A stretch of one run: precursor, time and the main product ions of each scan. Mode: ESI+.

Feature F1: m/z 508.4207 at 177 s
  88.1097 (0.04)
  124.9949 (0.01)
  133.0883 (0.02)
  177.1081 (0.03)
  309.1866 (0.03)
  473.3764 (0.04)
  473.4187 (0.05)
  490.4490 (0.04)
  491.4039 (0.09)
  508.4147 (1.00)

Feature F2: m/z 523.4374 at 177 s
  59.0584 (0.04)
  131.0834 (0.03)
  137.1248 (0.04)
  159.1241 (0.04)
  184.0706 (0.10)
  237.1845 (0.11)
  245.2243 (0.06)
  376.2889 (0.04)
  389.3438 (0.05)
  407.3818 (0.17)
  445.3997 (0.09)
  459.4277 (0.10)
  463.3180 (0.08)
  469.3914 (0.31)
  470.3965 (0.14)
  470.4199 (0.06)
  487.3952 (0.06)
  487.4204 (0.27)
  488.4049 (0.04)
  488.4261 (0.36)
  505.3422 (0.15)
  505.4300 (1.00)
  506.4278 (0.56)
  506.4482 (0.04)

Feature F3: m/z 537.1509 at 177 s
  207.0316 (0.08)
  207.0419 (0.03)
  223.0584 (0.08)
  223.0706 (0.12)
  266.9949 (0.18)
  281.0510 (0.25)
  282.0600 (0.04)
  297.0864 (0.04)
  341.0214 (0.05)
  355.0720 (0.73)
  371.1015 (1.00)
  403.2121 (0.12)
  443.3418 (0.06)
  477.3254 (0.08)
  481.1427 (0.07)
  481.1702 (0.19)
  503.1189 (0.04)
  519.1541 (0.04)
  537.1495 (0.21)

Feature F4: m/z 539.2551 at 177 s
  107.0462 (0.02)
  131.0837 (0.03)
  159.0782 (0.24)
  175.0139 (0.08)
  223.0667 (0.04)
  223.1684 (0.03)
  224.0615 (0.03)
  231.0776 (0.09)
  261.1104 (0.04)
  266.9940 (0.03)
  283.0509 (0.05)
  355.0696 (0.06)
  357.0748 (0.04)
  371.1051 (0.06)
  373.0806 (0.03)
  373.0987 (0.07)
  373.1190 (0.04)
  392.3672 (0.03)
  479.1959 (0.02)
  481.2628 (0.04)
  483.1933 (0.16)
  503.4149 (0.03)
  504.4050 (0.04)
  521.4497 (0.03)
  522.3276 (0.10)
  522.4189 (0.11)
  522.4536 (0.04)
  539.2543 (1.00)

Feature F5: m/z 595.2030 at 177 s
  59.0620 (0.16)
  263.2371 (0.01)
  279.2343 (0.03)
  295.2336 (0.01)
  297.2358 (0.01)
  317.1189 (0.05)
  391.3564 (0.03)
  392.3584 (0.02)
  405.3697 (0.03)
  419.3790 (0.03)
  434.3769 (0.01)
  448.3559 (0.02)
  450.3651 (0.01)
  477.3809 (0.01)
  524.4496 (0.02)
  542.4662 (0.05)
  551.2985 (0.01)
  559.4669 (0.05)
  559.4972 (0.01)
  560.4747 (0.29)
  577.4883 (0.12)
  578.4584 (0.03)
  578.4912 (0.17)
  595.2031 (1.00)

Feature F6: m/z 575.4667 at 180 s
  59.0625 (0.01)
  149.0225 (0.09)
  150.0256 (0.04)
  205.0865 (0.05)
  206.0873 (0.04)
  265.2184 (0.01)
  279.1576 (0.15)
  280.1622 (0.12)
  291.2296 (0.02)
  377.0946 (0.01)
  387.3670 (0.01)
  389.3260 (0.02)
  403.3440 (0.01)
  415.3570 (0.01)
  419.3250 (0.01)
  429.3469 (0.01)
  433.1443 (0.01)
  433.1613 (0.04)
  459.3904 (0.01)
  461.3640 (0.01)
  475.3779 (0.01)
  515.3444 (0.01)
  519.2390 (0.01)
  521.4283 (0.03)
  539.4346 (0.01)
  539.4545 (0.04)
  557.4570 (0.23)
  575.4655 (1.00)

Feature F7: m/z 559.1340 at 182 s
  59.0654 (0.01)
  282.2498 (0.01)
  373.1062 (0.01)
  374.1054 (0.03)
  375.1062 (0.04)
  501.2308 (0.01)
  523.4475 (0.01)
  541.4471 (0.03)
  542.1473 (0.01)
  542.2985 (0.01)
  559.1329 (1.00)

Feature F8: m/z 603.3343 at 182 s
  59.0633 (0.04)
  183.0453 (0.01)
  229.0056 (0.01)
  323.2774 (0.16)
  435.1757 (0.10)
  543.3886 (0.01)
  545.2809 (0.03)
  545.3082 (0.02)
  567.4010 (0.02)
  585.4251 (0.04)
  585.4832 (0.01)
  585.5036 (0.04)
  603.3336 (1.00)

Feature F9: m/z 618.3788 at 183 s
  88.0767 (0.01)
  88.1122 (0.23)
  245.2332 (0.01)
  263.1409 (0.01)
  283.2513 (0.01)
  291.2300 (0.01)
  337.2351 (0.02)
  337.2433 (0.01)
  338.2405 (0.06)
  340.2505 (0.01)
  435.1776 (0.02)
  455.3438 (0.01)
  531.2610 (0.03)
  531.2832 (0.04)
  558.1723 (0.02)
  583.4767 (0.01)
  600.4993 (0.01)
  601.4958 (0.01)
  616.4938 (0.01)
  618.3801 (1.00)

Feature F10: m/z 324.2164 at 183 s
  88.1091 (0.01)
  113.0573 (0.06)
  115.0710 (0.06)
  149.0305 (0.29)
  205.0830 (0.02)
  231.1260 (0.09)
  279.1494 (0.05)
  279.1624 (0.14)
  289.1608 (0.10)
  289.2043 (0.18)
  307.1832 (0.08)
  307.2512 (0.11)
  307.2834 (0.11)
  324.2209 (1.00)

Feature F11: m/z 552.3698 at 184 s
  59.0616 (0.04)
  119.0848 (0.37)
  133.0712 (0.05)
  184.0741 (0.27)
  397.2483 (0.07)
  401.2758 (0.04)
  415.2404 (0.09)
  476.2223 (0.13)
  476.2406 (0.05)
  494.2409 (0.17)
  499.4511 (0.06)
  511.1999 (0.05)
  511.2972 (0.06)
  517.3839 (0.09)
  517.4481 (0.11)
  534.4282 (0.06)
  534.4673 (0.08)
  535.3409 (1.00)
  535.4311 (0.04)

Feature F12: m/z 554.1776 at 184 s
  207.0297 (0.08)
  223.0633 (0.24)
  266.9988 (0.17)
  281.0530 (0.21)
  297.0779 (0.04)
  341.0222 (0.07)
  355.0707 (0.63)
  371.1006 (1.00)
  420.1929 (0.05)
  445.1165 (0.03)
  494.2240 (0.03)
  503.1097 (0.03)
  519.1477 (0.04)
  537.1528 (0.11)
  537.4691 (0.03)
  554.1742 (0.30)

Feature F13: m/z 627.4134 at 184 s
  59.0623 (0.04)
  167.0717 (0.03)
  219.1730 (0.75)
  301.1471 (0.03)
  434.3714 (0.15)
  610.3969 (0.14)
  627.4202 (1.00)

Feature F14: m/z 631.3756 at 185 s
  59.0620 (0.05)
  101.1064 (0.01)
  301.1433 (0.01)
  413.2109 (0.01)
  455.3387 (0.01)
  532.2582 (0.01)
  532.2803 (0.01)
  571.3765 (0.01)
  595.4042 (0.01)
  614.4514 (0.01)
  629.3495 (0.01)
  629.3859 (0.01)
  631.3790 (1.00)

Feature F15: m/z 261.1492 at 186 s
  59.0607 (0.11)
  98.9750 (1.00)
  99.9767 (0.14)
  99.9868 (0.09)
  139.9995 (0.34)
  141.0380 (0.14)
  142.0346 (0.11)
  158.9959 (0.38)
  159.0333 (0.21)
  159.9999 (0.15)
  160.0334 (0.04)
  160.0513 (0.04)
  201.0654 (0.37)
  202.1085 (0.13)
  220.0995 (0.14)
  244.1557 (0.10)

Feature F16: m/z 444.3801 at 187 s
  59.0626 (0.12)
  100.1116 (0.04)
  185.1161 (0.06)
  301.1464 (0.03)
  309.2113 (0.21)
  310.2121 (0.59)
  323.2256 (0.23)
  324.2293 (1.00)
  325.2256 (0.04)
  325.3104 (0.05)
  345.3487 (0.06)
  363.3693 (0.08)
  377.3003 (0.05)
  381.3788 (0.25)
  384.2523 (0.29)
  391.3573 (0.05)
  395.3185 (0.07)
  408.3880 (0.04)
  409.3722 (0.22)
  426.2827 (0.03)
  426.3906 (0.06)
  427.3004 (0.04)
  427.3693 (0.07)
  427.3864 (0.07)
  444.3818 (0.91)

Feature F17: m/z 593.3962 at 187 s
  59.0630 (0.05)
  171.0984 (0.03)
  251.0459 (0.15)
  277.2156 (0.04)
  279.2357 (0.14)
  280.2383 (0.12)
  297.2392 (0.04)
  307.1093 (0.32)
  339.2504 (0.11)
  363.1705 (0.88)
  404.3756 (0.05)
  419.2368 (0.58)
  475.2984 (0.49)
  476.3777 (0.03)
  512.4361 (0.04)
  522.4480 (0.09)
  535.3281 (0.04)
  540.4404 (0.08)
  540.4632 (0.06)
  557.4576 (0.04)
  558.4283 (0.03)
  558.4676 (0.60)
  575.4412 (0.08)
  575.4682 (0.14)
  575.4951 (0.09)
  576.3405 (0.05)
  576.4733 (1.00)
  591.5812 (0.06)

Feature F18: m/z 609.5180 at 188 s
  59.0627 (0.13)
  151.0737 (0.04)
  167.0694 (0.21)
  277.2180 (0.05)
  280.1503 (0.04)
  301.1408 (0.10)
  302.1421 (0.09)
  303.1367 (0.04)
  303.1582 (0.04)
  324.2308 (0.07)
  329.2493 (0.03)
  330.2456 (0.07)
  331.2546 (0.06)
  433.3639 (0.90)
  489.3289 (0.04)
  546.4625 (0.05)
  549.3048 (0.06)
  549.3847 (0.04)
  556.4472 (0.06)
  574.4327 (0.03)
  574.4811 (0.04)
  574.4981 (0.15)
  591.4642 (0.05)
  592.4728 (0.08)
  592.4944 (0.05)
  592.5173 (0.03)
  609.5159 (1.00)

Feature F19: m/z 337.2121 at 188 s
  59.0623 (1.00)
  279.0950 (0.16)
  290.2502 (0.04)
  337.2130 (0.58)

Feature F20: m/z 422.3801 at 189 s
  57.0672 (0.03)
  89.0585 (0.07)
  149.0264 (0.05)
  169.0252 (0.04)
  195.1276 (0.13)
  299.2979 (0.04)
  299.3076 (0.03)
  310.2168 (0.03)
  321.2170 (0.04)
  323.2220 (0.29)
  340.2106 (0.05)
  381.2842 (0.09)
  387.3249 (0.09)
  405.2314 (0.07)
  405.2882 (0.07)
  405.3575 (1.00)
  422.3835 (0.63)

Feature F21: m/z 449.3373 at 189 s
  59.0631 (0.32)
  104.9923 (0.04)
  117.0088 (0.05)
  147.0213 (0.04)
  243.0179 (0.10)
  307.2478 (0.05)
  315.2308 (0.05)
  367.2843 (0.62)
  389.2633 (0.19)
  403.3630 (0.02)
  408.3293 (0.03)
  414.3432 (0.02)
  417.1581 (0.03)
  449.3383 (1.00)

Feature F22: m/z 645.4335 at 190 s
  301.0692 (0.05)
  301.1410 (1.00)
  367.2828 (0.17)
  585.3911 (0.05)
  613.4391 (0.04)
  645.4427 (0.50)

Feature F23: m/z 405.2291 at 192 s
  323.2274 (1.00)
  341.2363 (0.09)
  345.2202 (0.11)
  364.2500 (0.11)
  405.2278 (0.36)

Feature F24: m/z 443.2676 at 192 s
  309.2098 (0.47)
  323.2257 (1.00)
  341.2362 (0.05)
  383.2499 (0.28)
  443.2621 (0.90)

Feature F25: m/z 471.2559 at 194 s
  59.0595 (0.01)
  113.0596 (0.01)
  237.2214 (0.01)
  328.2982 (0.12)
  372.3801 (0.03)
  390.3824 (0.03)
  408.3997 (0.02)
  411.2342 (0.01)
  413.2573 (0.07)
  413.2794 (0.03)
  418.3705 (0.03)
  436.2843 (0.02)
  436.3076 (0.01)
  436.3880 (0.16)
  454.2663 (0.01)
  454.3806 (0.07)
  471.2599 (1.00)

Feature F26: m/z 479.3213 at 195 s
  59.0628 (0.16)
  88.0807 (0.01)
  88.1126 (0.10)
  89.1150 (0.01)
  89.1204 (0.01)
  309.2048 (0.04)
  309.2246 (0.03)
  323.2366 (0.03)
  363.2916 (0.02)
  383.2480 (0.02)
  419.2190 (0.05)
  419.2429 (0.01)
  443.2780 (0.04)
  443.3610 (0.04)
  443.3855 (0.01)
  461.4103 (0.05)
  479.3268 (1.00)

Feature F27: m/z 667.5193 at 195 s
  301.1414 (0.04)
  309.2091 (0.13)
  323.2266 (0.25)
  341.2248 (0.02)
  369.3603 (0.01)
  370.3497 (0.01)
  383.2456 (0.05)
  415.2625 (0.01)
  607.4018 (0.02)
  607.5013 (0.30)
  667.5190 (1.00)

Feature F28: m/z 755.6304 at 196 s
  329.2245 (0.07)
  329.2478 (0.26)
  365.1178 (0.07)
  365.1340 (0.07)
  365.1502 (0.07)
  411.2420 (0.76)
  413.2746 (0.36)
  471.2579 (0.08)
  475.2819 (0.04)
  635.3301 (0.29)
  637.4023 (0.15)
  657.4159 (0.05)
  657.4539 (0.10)
  659.2791 (0.10)
  695.4797 (0.28)
  695.5163 (0.64)
  755.6238 (1.00)

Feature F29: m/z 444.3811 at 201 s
  59.0623 (0.23)
  139.1073 (0.02)
  185.1192 (0.05)
  203.1245 (0.01)
  283.2613 (0.02)
  301.1390 (0.02)
  310.2110 (0.04)
  311.2977 (0.02)
  315.2447 (0.02)
  323.2229 (0.04)
  324.2290 (0.13)
  342.2371 (0.02)
  345.3489 (0.03)
  363.3632 (0.04)
  367.3202 (0.02)
  377.3339 (0.03)
  381.3752 (0.12)
  384.2547 (0.03)
  384.2820 (0.01)
  391.3513 (0.02)
  395.3146 (0.02)
  409.2795 (0.02)
  409.3721 (0.09)
  427.2894 (0.02)
  427.3506 (0.02)
  427.3731 (0.05)
  427.3947 (0.03)
  444.3812 (1.00)

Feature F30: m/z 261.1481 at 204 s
  98.9760 (1.00)
  99.9774 (0.32)
  100.9802 (0.12)
  139.9951 (0.14)
  140.0052 (0.32)
  140.9972 (0.14)
  141.0086 (0.07)
  143.0569 (0.09)
  143.1075 (0.19)
  148.0923 (0.10)
  158.9991 (0.30)
  159.0313 (0.40)
  159.9975 (0.27)
  160.0363 (0.30)
  226.1718 (0.48)
  261.1481 (0.66)

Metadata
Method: reversed-phase LC-MS QTOF positive mode
Run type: pooled QC
Study: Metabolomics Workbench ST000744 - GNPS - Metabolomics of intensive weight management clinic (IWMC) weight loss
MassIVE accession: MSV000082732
